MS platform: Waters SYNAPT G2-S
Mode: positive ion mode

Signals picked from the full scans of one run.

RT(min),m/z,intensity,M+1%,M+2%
5.60,786.391,2.3e3,-,-
5.60,645.312,2.1e3,-,-
5.60,480.234,1.9e3,-,-
5.60,619.273,1.5e3,-,-
5.60,608.304,1.4e3,-,-
5.60,491.239,1.3e3,-,-
5.60,537.279,1.2e3,-,-
5.66,530.270,3.8e3,-,-
5.66,187.097,3.0e3,-,-
5.66,468.279,2.8e3,-,-
5.66,407.227,2.7e3,-,-
5.66,754.058,2.1e3,-,-
5.66,662.338,1.8e3,-,-
5.66,605.307,1.8e3,-,-
5.66,717.348,1.6e3,-,-
5.66,647.313,1.5e3,-,-
5.66,268.910,1.4e3,-,-
5.66,583.296,1.4e3,-,-
5.66,545.276,1.4e3,-,-
5.66,601.285,1.3e3,-,-
5.74,492.144,7.5e3,-,-
5.74,540.278,6.5e3,59,-
5.74,130.967,3.0e3,-,-
5.74,425.226,3.0e3,-,-
5.74,551.274,2.9e3,-,-
5.74,586.288,2.8e3,-,-
5.74,575.305,1.7e3,-,-
5.80,520.281,8.2e3,-,-
5.80,493.764,6.9e3,80,-
5.80,603.249,4.6e3,-,-
5.80,658.349,3.9e3,-,-
5.80,527.587,2.6e3,63,-
5.80,316.175,2.1e3,-,-
5.80,503.212,2.0e3,-,-
5.80,681.324,1.3e3,-,-
5.80,614.297,1.3e3,-,-
5.89,279.093,8.6e3,-,-
5.89,603.649,5.7e3,-,-
5.89,561.281,4.4e3,-,-
5.89,603.452,3.7e3,-,-
5.89,572.272,3.6e3,-,-
5.89,839.400,2.4e3,-,-
5.89,553.289,2.1e3,-,-
5.89,550.289,1.7e3,-,-
5.89,580.299,1.6e3,-,-
5.89,583.273,1.4e3,-,-
5.89,539.281,1.1e3,-,-
5.95,594.253,4.3e3,70,-
5.95,830.123,4.1e3,-,-
5.95,840.074,3.6e3,-,-
5.95,497.112,2.9e3,49,-
5.95,420.039,2.9e3,37,-
5.95,603.847,2.4e3,-,-
5.95,562.303,1.9e3,-,-
5.95,670.324,1.6e3,-,-
5.95,595.288,1.6e3,-,-
5.95,625.293,1.5e3,-,-
5.95,139.988,1.4e3,-,-
5.95,699.321,1.4e3,-,-
5.95,716.344,1.4e3,-,-
5.95,711.352,1.1e3,-,-
6.01,824.108,3.4e3,-,-
6.01,581.289,2.4e3,-,-
6.01,723.361,2.3e3,-,-
6.01,137.988,1.9e3,-,-
6.01,556.294,1.7e3,-,-
6.01,263.139,1.7e3,-,-
6.01,517.269,1.6e3,-,-
6.09,708.354,6.1e3,-,-
6.09,510.272,3.0e3,-,-
6.09,567.279,2.3e3,-,-
6.09,513.271,2.2e3,-,-
6.09,514.259,1.9e3,-,-
6.09,191.940,1.9e3,-,-
6.09,651.327,1.8e3,-,-
6.09,563.286,1.7e3,-,-
6.09,524.270,1.7e3,-,-
6.09,557.288,1.6e3,-,-
6.09,512.770,1.5e3,-,-
6.15,727.375,7.8e3,-,-
6.15,832.407,3.5e3,-,-
6.15,529.268,2.8e3,-,-
6.15,839.152,1.9e3,-,-
6.15,508.103,1.6e3,-,-
6.15,421.216,1.6e3,-,-
6.15,827.390,1.5e3,-,-
6.15,555.263,1.2e3,-,-
6.24,541.266,6.0e3,-,-
6.24,494.263,4.2e3,-,-
6.24,461.081,3.4e3,-,-
6.24,573.307,2.9e3,-,-
6.24,167.917,1.9e3,-,-
6.24,208.943,1.5e3,-,-
6.24,677.330,1.5e3,-,-
6.24,603.292,1.4e3,-,-
6.30,307.079,7.0e3,-,-
6.30,190.933,6.1e3,-,-
6.30,601.308,4.3e3,-,-
6.30,575.292,3.3e3,-,-
6.30,624.305,2.5e3,-,-
6.30,571.283,1.9e3,-,-
6.30,844.530,1.9e3,-,-
6.30,611.300,1.8e3,-,-
6.30,629.309,1.5e3,-,-
6.30,572.310,1.4e3,-,-
6.30,744.367,1.3e3,-,-
6.30,547.278,1.3e3,-,-
6.30,613.294,1.2e3,-,-
6.30,462.234,1.2e3,-,-
6.30,749.354,1.1e3,-,-
6.30,194.117,1.1e3,-,-
6.38,536.279,2.0e3,-,-
6.38,583.304,2.0e3,-,-
6.38,730.348,1.8e3,-,-
6.38,696.330,1.6e3,-,-
6.38,544.281,1.5e3,-,-
6.44,303.108,5.1e3,-,-
6.44,541.290,2.5e3,-,-
6.44,749.365,2.5e3,-,-
6.44,701.337,1.7e3,-,-
6.44,572.286,1.4e3,-,-
6.44,537.270,1.3e3,-,-
6.50,215.125,6.2e3,-,-
6.50,581.284,4.5e3,-,-
6.50,620.295,2.0e3,-,-
6.50,610.304,1.1e3,-,-
6.59,844.392,2.5e3,-,-
6.59,601.340,2.5e3,-,-
6.59,551.266,2.3e3,-,-
6.59,602.325,2.3e3,-,-
6.59,488.252,2.3e3,-,-
6.59,692.335,1.9e3,-,-
6.59,646.325,1.8e3,-,-
6.59,344.205,1.7e3,-,-
6.59,844.775,1.5e3,-,-
6.65,684.672,8.3e3,116,-
6.65,112.956,4.4e3,-,-
6.65,573.313,4.2e3,-,-
6.65,782.044,2.8e3,-,-
6.65,774.717,2.5e3,-,-
6.65,723.345,1.6e3,-,-
6.65,576.302,1.5e3,-,-
6.65,592.286,1.4e3,-,-
6.65,591.314,1.4e3,-,-
6.65,801.386,1.3e3,-,-
6.65,634.303,1.2e3,-,-
6.73,505.773,8.2e3,57,-
6.73,527.759,6.5e3,74,-
6.73,516.763,3.6e3,-,-
6.73,617.304,1.7e3,-,-
6.73,676.785,1.7e3,-,-
6.73,682.333,1.5e3,-,-
6.73,308.088,1.5e3,-,-
6.73,558.281,1.2e3,-,-
6.79,461.252,4.4e3,-,-
6.79,653.330,1.9e3,-,-
6.79,652.332,1.8e3,-,-
6.79,844.656,1.7e3,-,-
6.79,619.315,1.7e3,-,-
6.79,759.963,1.6e3,-,-
6.79,646.310,1.6e3,-,-
6.88,787.165,6.7e3,-,-
6.88,147.076,5.4e3,-,-
6.88,620.311,4.1e3,46,-
6.88,828.739,3.3e3,92,-
6.88,709.344,3.1e3,-,-
6.88,818.389,2.5e3,-,-
6.88,534.268,2.0e3,-,-
6.88,686.331,2.0e3,-,-
6.88,848.076,1.5e3,-,-
6.88,567.295,1.4e3,-,-
6.94,630.923,8.4e3,-,-
6.94,653.284,4.5e3,65,-
6.94,616.314,2.4e3,-,-
6.94,420.041,2.0e3,-,-
6.94,612.308,1.9e3,-,-
6.94,642.323,1.7e3,-,-
6.94,575.284,1.4e3,-,-
6.94,670.345,1.3e3,-,-
7.00,712.359,5.0e3,-,-
7.00,533.275,4.4e3,72,-
7.00,525.605,4.3e3,-,-
7.00,660.324,2.9e3,-,-
7.00,580.288,2.5e3,-,-
7.00,636.320,2.4e3,-,-
7.00,587.303,2.3e3,-,-
7.00,729.348,2.3e3,-,-
7.00,672.330,2.2e3,67,-
7.00,545.278,2.2e3,-,-
7.00,556.286,2.2e3,-,-
7.00,639.310,2.1e3,-,-
7.00,797.374,2.0e3,-,-
7.00,634.322,1.8e3,-,-
7.00,785.390,1.8e3,-,-
7.00,611.317,1.7e3,-,-
7.08,519.264,3.9e3,-,-
7.08,623.318,3.5e3,-,-
7.08,619.999,3.4e3,-,-
7.08,600.310,2.9e3,-,-
7.08,500.258,2.7e3,-,-
7.08,698.340,2.4e3,-,-
7.08,597.311,2.4e3,-,-
7.08,492.273,2.2e3,-,-
7.08,628.330,2.2e3,-,-
7.08,301.074,2.1e3,-,-
7.08,539.279,2.1e3,-,-
7.08,791.357,1.9e3,-,-
7.08,650.315,1.9e3,-,-
7.08,689.686,1.5e3,-,-
7.08,655.325,1.5e3,-,-
7.14,793.380,5.3e3,-,-
7.14,663.337,3.8e3,-,-
7.14,577.303,2.7e3,-,-
7.14,485.286,2.6e3,-,-
7.14,563.282,2.3e3,-,-
7.14,621.324,2.1e3,-,-
7.14,678.328,1.8e3,-,-
7.14,413.264,1.8e3,-,-
7.23,716.367,3.9e3,-,-
7.23,724.355,3.4e3,-,-
7.23,596.303,2.7e3,-,-
7.23,763.367,2.5e3,-,-
7.23,195.912,2.2e3,-,-
7.23,804.388,1.8e3,-,-
7.29,689.678,5.9e3,-,-
7.29,616.647,5.1e3,-,-
7.29,486.253,3.7e3,-,-
7.29,793.576,2.9e3,-,-
7.29,133.061,2.5e3,-,-
7.29,685.323,2.2e3,-,-
7.29,795.388,1.6e3,-,-
7.37,671.327,3.7e3,-,-
7.37,793.183,3.6e3,-,-
7.37,622.307,2.8e3,-,-
7.37,769.750,2.6e3,-,-
7.37,848.414,2.2e3,-,-
7.37,511.269,2.0e3,-,-
7.37,736.366,1.9e3,-,-
7.43,629.821,6.6e3,71,-
7.43,769.349,2.8e3,-,-
7.43,644.300,2.7e3,-,-
7.43,297.058,1.7e3,-,-
7.49,693.079,7.6e3,-,-
7.49,606.571,6.7e3,-,-
7.49,555.287,2.4e3,-,-
7.58,551.289,9.0e3,-,-
7.58,707.502,8.9e3,-,-
7.58,702.072,7.8e3,-,-
7.58,684.062,6.3e3,-,-
7.58,836.900,6.3e3,-,-
7.58,723.367,5.9e3,-,-
7.58,617.307,5.9e3,50,-
7.58,562.294,5.8e3,-,-
7.58,547.286,5.3e3,-,-
7.58,635.323,5.2e3,-,-
7.58,819.079,5.2e3,-,-
7.58,694.348,5.1e3,68,-
7.58,831.397,4.6e3,-,-
7.58,834.404,4.0e3,-,-
7.58,745.378,3.6e3,-,-
7.58,692.348,3.3e3,-,-
7.58,690.345,3.3e3,-,-
7.58,640.327,3.1e3,-,-
7.58,497.251,2.4e3,-,-
7.64,641.311,8.6e3,-,-
7.64,707.361,7.9e3,-,-
7.64,618.811,7.2e3,-,-
7.64,801.391,6.6e3,-,-
7.64,645.318,5.3e3,-,-
7.64,630.320,5.1e3,62,-
7.64,676.340,4.8e3,-,-
7.64,658.336,4.8e3,-,-
7.64,619.564,4.5e3,-,-
7.64,719.358,4.0e3,-,-
7.64,714.357,3.9e3,74,-
7.64,683.340,3.1e3,-,-
7.64,685.343,3.1e3,-,-
7.64,819.418,3.0e3,-,-
7.64,717.335,3.0e3,-,-
7.64,711.790,2.8e3,-,-
7.73,606.444,7.5e3,-,-
7.73,692.792,6.2e3,-,-
7.73,707.648,5.4e3,-,-
7.73,718.361,5.0e3,-,-
7.73,693.357,5.0e3,-,-
7.73,680.902,4.7e3,-,-
7.73,702.345,4.6e3,-,-
7.73,715.650,3.6e3,-,-
7.73,580.300,2.9e3,-,-
7.73,781.371,2.5e3,-,-
7.73,665.327,2.4e3,-,-
7.73,827.393,2.1e3,-,-
7.79,592.305,8.3e3,-,-
7.79,668.199,8.0e3,-,-
7.79,683.773,7.7e3,43,-
7.79,668.331,7.3e3,-,-
7.79,680.762,6.8e3,-,-
7.79,818.911,6.7e3,-,-
7.79,707.352,6.0e3,-,-
7.79,807.380,5.4e3,-,-
7.79,585.300,5.2e3,-,-
7.79,701.925,4.6e3,-,-
7.79,707.930,4.2e3,-,-
7.79,682.018,4.2e3,-,-
7.79,603.307,3.9e3,-,-
7.79,823.411,3.6e3,-,-
7.79,684.491,3.2e3,-,-
7.79,633.320,3.1e3,-,-
7.79,701.356,3.0e3,-,-
7.79,819.394,2.9e3,-,-
7.79,774.386,2.9e3,-,-
7.79,748.361,2.8e3,-,-
7.79,789.399,2.7e3,-,-
7.79,601.308,2.6e3,-,-
7.79,818.408,2.6e3,-,-
7.79,641.326,2.3e3,-,-
7.87,218.076,9.2e3,-,-
7.87,697.355,5.7e3,62,-
7.87,848.396,5.3e3,-,-
7.87,715.347,4.2e3,-,-
7.87,652.340,3.1e3,-,-
7.87,666.340,2.8e3,-,-
7.87,709.359,2.8e3,-,-
7.87,571.296,2.5e3,-,-
7.87,728.362,2.5e3,-,-
7.87,672.327,2.2e3,-,-
7.87,762.376,2.0e3,-,-
7.93,594.945,7.5e3,73,-
7.93,683.352,5.3e3,-,-
7.93,667.329,3.2e3,-,-
7.93,726.358,2.9e3,-,-
7.93,610.310,2.5e3,-,-
7.93,799.391,2.2e3,-,-
7.93,812.384,2.1e3,-,-
7.93,692.326,1.9e3,-,-
7.99,790.571,6.1e3,-,-
7.99,593.310,5.7e3,-,-
7.99,754.389,5.4e3,-,-
7.99,714.341,4.7e3,-,-
7.99,613.310,4.2e3,-,-
7.99,647.331,3.2e3,-,-
7.99,721.355,2.9e3,-,-
7.99,803.388,1.8e3,-,-
8.08,740.358,2.9e3,-,-
8.08,648.325,2.7e3,-,-
8.08,706.351,2.4e3,-,-
8.08,642.318,2.3e3,-,-
8.08,674.345,2.2e3,-,-
8.08,704.339,1.8e3,-,-
8.08,818.393,1.8e3,-,-
8.08,589.291,1.8e3,-,-
8.14,755.362,6.8e3,-,-
8.14,793.775,5.8e3,-,-
8.14,827.349,4.0e3,-,-
8.14,728.034,3.9e3,-,-
8.14,689.337,3.9e3,-,-
8.14,239.088,3.8e3,-,-
8.14,826.934,3.4e3,-,-
8.14,777.378,2.4e3,-,-
8.14,133.061,2.3e3,-,-
8.14,614.294,2.1e3,-,-
8.14,280.096,2.1e3,-,-
8.14,773.370,2.0e3,-,-
8.14,631.330,1.8e3,-,-
8.22,841.105,5.0e3,215,-
8.22,492.257,4.5e3,60,-
8.22,590.313,4.3e3,-,-
8.22,624.317,4.1e3,-,-
8.22,609.306,3.2e3,-,-
8.22,785.363,2.4e3,-,-
8.22,669.332,2.0e3,-,-
8.28,630.319,3.6e3,-,-
8.28,736.358,3.3e3,-,-
8.28,637.330,2.9e3,-,-
8.28,849.430,2.3e3,-,-
8.28,191.939,1.9e3,-,-
8.28,800.391,1.8e3,-,-
8.37,552.287,4.1e3,-,-
8.37,843.400,3.3e3,-,-
8.37,817.391,2.9e3,-,-
8.37,693.327,2.9e3,-,-
8.37,774.356,1.8e3,-,-
8.43,720.349,4.5e3,-,-
8.43,714.360,3.6e3,-,-
8.43,828.384,2.4e3,-,-
8.43,798.400,2.4e3,-,-
8.43,723.347,2.3e3,-,-
8.43,730.371,2.2e3,-,-
8.43,655.358,2.2e3,-,-
8.43,765.354,2.2e3,-,-
8.43,837.412,2.0e3,-,-
8.49,113.964,4.8e3,-,-
8.49,654.323,3.9e3,-,-
8.49,672.852,3.4e3,-,-
8.49,801.385,3.3e3,-,-
8.49,703.353,2.9e3,70,81
8.49,831.386,2.8e3,-,-
8.49,808.401,2.7e3,-,-
8.49,816.377,2.7e3,-,-
8.49,770.380,2.3e3,-,-
